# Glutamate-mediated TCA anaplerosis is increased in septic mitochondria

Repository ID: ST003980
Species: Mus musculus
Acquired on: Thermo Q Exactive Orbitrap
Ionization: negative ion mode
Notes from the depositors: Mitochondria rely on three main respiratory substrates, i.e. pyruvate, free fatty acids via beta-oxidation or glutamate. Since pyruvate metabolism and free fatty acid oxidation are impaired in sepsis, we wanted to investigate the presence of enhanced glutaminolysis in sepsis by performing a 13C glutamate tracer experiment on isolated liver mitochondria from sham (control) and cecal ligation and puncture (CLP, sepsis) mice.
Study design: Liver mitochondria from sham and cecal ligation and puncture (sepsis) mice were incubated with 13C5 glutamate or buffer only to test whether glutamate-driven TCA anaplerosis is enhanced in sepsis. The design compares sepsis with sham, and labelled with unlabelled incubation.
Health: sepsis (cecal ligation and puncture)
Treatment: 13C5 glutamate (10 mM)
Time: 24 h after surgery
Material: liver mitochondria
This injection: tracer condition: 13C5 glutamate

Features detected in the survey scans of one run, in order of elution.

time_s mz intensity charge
1691 393.229 3.3e6 1
1692 439.308 2.0e5 -
1693 242.141 3.8e5 1
1693 143.072 2.5e5 -
1693 501.324 2.0e5 -
1694 281.224 2.9e5 -
1695 297.219 7.0e5 1
1696 357.313 3.6e5 1
1697 381.277 1.4e6 1
1697 215.166 1.1e6 1
1697 171.139 9.2e5 1
1697 241.182 4.6e5 -
1697 499.308 4.3e5 1
1697 275.166 1.9e5 -
1697 299.164 2.5e5 -
1698 359.185 6.7e5 1
1700 326.307 4.4e6 1
1700 408.311 3.0e5 1
1700 312.267 2.2e5 -
1700 271.192 7.2e5 1
1700 351.266 5.5e5 1
1700 451.364 4.6e5 -
1700 283.192 4.1e5 1
1700 279.209 2.0e5 -
1701 279.245 4.8e5 -
1701 269.132 3.3e5 -
1702 224.166 4.1e5 -
1703 352.250 2.1e5 -
1703 450.360 1.6e6 -
1703 491.348 1.2e6 1
1703 192.140 7.9e5 -
1703 741.618 2.3e5 1
1704 256.229 4.2e6 1
1704 243.197 3.7e5 -
1704 337.250 2.8e5 -
1705 358.261 4.3e5 -
1705 308.201 2.4e5 -
1705 254.213 2.4e5 -
1706 364.211 7.6e5 1
1706 401.340 3.8e5 1
1706 226.182 3.7e5 -
1706 463.319 2.0e5 1
1706 272.224 3.6e6 1
1706 285.127 1.7e6 1
1706 172.135 1.0e6 1
1706 212.166 2.6e5 -
1707 277.145 1.0e6 1
1707 255.227 4.8e5 -
1707 170.119 3.4e5 -
1707 366.197 2.0e5 -
1707 403.298 1.9e5 -
1707 239.166 1.2e6 1
1707 249.154 4.7e5 1
1708 329.249 7.4e5 -
1709 531.301 3.4e5 1
1709 498.172 3.2e5 -
1710 220.084 3.6e5 -
1710 248.081 1.1e6 2
1710 255.227 6.8e5 -
1710 208.099 2.3e5 -
1711 497.169 1.2e6 -
1711 458.406 2.4e5 -
1712 445.201 1.1e6 1
1712 288.219 3.2e5 -
1712 267.115 3.1e5 -
1712 421.157 2.1e5 -
1712 419.240 1.2e6 -
1712 457.403 7.3e5 -
1714 441.335 3.3e5 1
1716 311.308 3.5e5 1
1716 330.175 2.9e5 -
1716 195.140 2.2e5 -
1717 687.566 2.0e5 1
1717 308.224 5.1e5 -
1717 491.348 4.3e5 1
1718 257.177 2.7e5 -
1718 327.219 2.1e5 -
1718 395.209 1.9e5 -
1718 315.138 1.9e5 -
1718 285.272 4.2e5 -
1718 285.208 2.8e5 1
1719 309.242 4.2e5 -
1719 475.286 3.3e5 -
1719 498.291 2.5e5 1
1719 556.460 2.5e5 -
1719 367.261 2.9e6 1
1720 353.282 4.1e5 1
1720 251.166 3.3e5 -
1720 148.053 2.7e5 -
1720 359.292 2.5e5 -
1720 413.303 2.4e5 -
1720 256.244 2.3e5 -
1720 553.460 2.2e5 -
1720 214.145 2.2e5 -
1720 357.240 2.1e5 -
1721 309.154 1.5e6 1
1721 385.224 6.0e5 1
1721 309.208 4.6e5 1
1721 320.224 3.3e5 1
1721 279.209 8.9e5 -
1721 311.224 8.7e5 1
1721 183.139 5.6e5 -
1721 465.227 4.4e5 1
1721 255.199 3.4e5 -
1721 223.182 2.5e5 -
1722 276.161 6.7e5 1
1722 204.176 5.7e5 1
1722 299.271 3.6e5 -
1722 256.244 2.9e5 -
1723 302.234 1.6e6 1
1723 266.214 2.3e5 -
1725 340.211 3.3e5 -
1725 298.203 5.5e5 -
1725 140.108 4.6e5 -
1725 653.621 2.8e5 1
1725 646.579 2.8e5 -
1725 130.944 2.7e5 -
1725 100.934 2.7e5 -
1725 414.360 2.5e5 1
1725 281.224 2.2e5 -
1725 499.286 2.2e5 -
1725 313.192 2.2e5 -
1725 367.298 2.1e5 -
1726 87.045 4.6e6 -
1726 210.151 3.9e6 -
1726 115.921 1.2e6 -
1726 313.239 9.9e5 1
1726 344.245 4.1e5 1
1726 95.952 3.8e5 -
1726 561.488 3.7e5 1
1726 265.130 3.2e5 -
1726 112.972 2.5e5 -
1726 253.182 2.2e5 -
1726 287.224 2.0e5 -
1726 540.509 2.6e5 -
1726 254.050 2.0e5 -
1726 256.426 1.9e5 -
1727 338.240 2.1e6 1
1727 533.457 2.1e6 1
1727 253.143 6.5e5 1
1727 420.244 2.6e5 -
1727 437.326 2.4e5 -
1728 511.475 4.2e6 1
1728 539.506 7.2e5 -
1728 252.198 3.2e5 -
1728 192.140 2.1e5 -
1728 330.175 2.0e5 -
1729 615.459 3.0e5 1
1729 249.150 2.6e6 1
1729 587.509 1.2e6 -
1729 248.166 1.0e6 1
1729 323.221 3.2e5 -
1730 371.329 5.3e5 -
1730 284.224 3.0e5 -
1730 258.244 2.0e5 -
1730 291.161 1.5e6 1
1730 384.240 4.7e5 1
1730 256.192 3.4e5 1
1730 288.219 2.7e5 -
1731 540.465 2.6e5 1
1731 309.256 1.1e6 -
1731 295.138 5.8e5 1
1731 256.244 2.6e5 -
1732 279.197 7.6e5 1
1732 212.166 6.1e5 1
1732 588.512 4.9e5 -
1732 351.222 2.2e5 -
1733 255.227 1.7e6 -
1733 776.580 3.0e5 -
1733 701.594 1.9e5 -
1733 498.291 2.3e6 1
1733 125.097 8.5e5 -
1733 601.525 3.6e5 1
1733 529.449 2.8e5 1
1733 750.564 2.2e5 -
1733 310.259 2.2e5 -
1733 385.272 2.1e5 -
1733 531.334 2.0e5 -
1734 452.280 3.6e6 1
1735 255.242 1.3e6 1
1735 265.182 3.4e5 1
1736 317.140 4.1e5 1
1737 241.182 1.2e6 -
1737 338.271 5.4e5 1
1737 263.166 2.8e5 -
1737 347.235 2.7e6 1
1737 194.119 9.5e5 1
1737 409.308 7.2e5 1
1738 257.240 2.5e6 -
1738 297.112 7.8e5 1
1738 337.287 3.3e5 1
1739 393.219 2.6e5 -
1740 220.135 2.9e5 -
1741 287.235 2.0e5 -
1741 358.261 6.4e5 1
1741 296.224 2.6e5 1
1742 371.329 2.0e6 1
1742 313.079 7.1e5 -
1742 227.214 4.5e5 -
1742 309.208 2.8e5 1
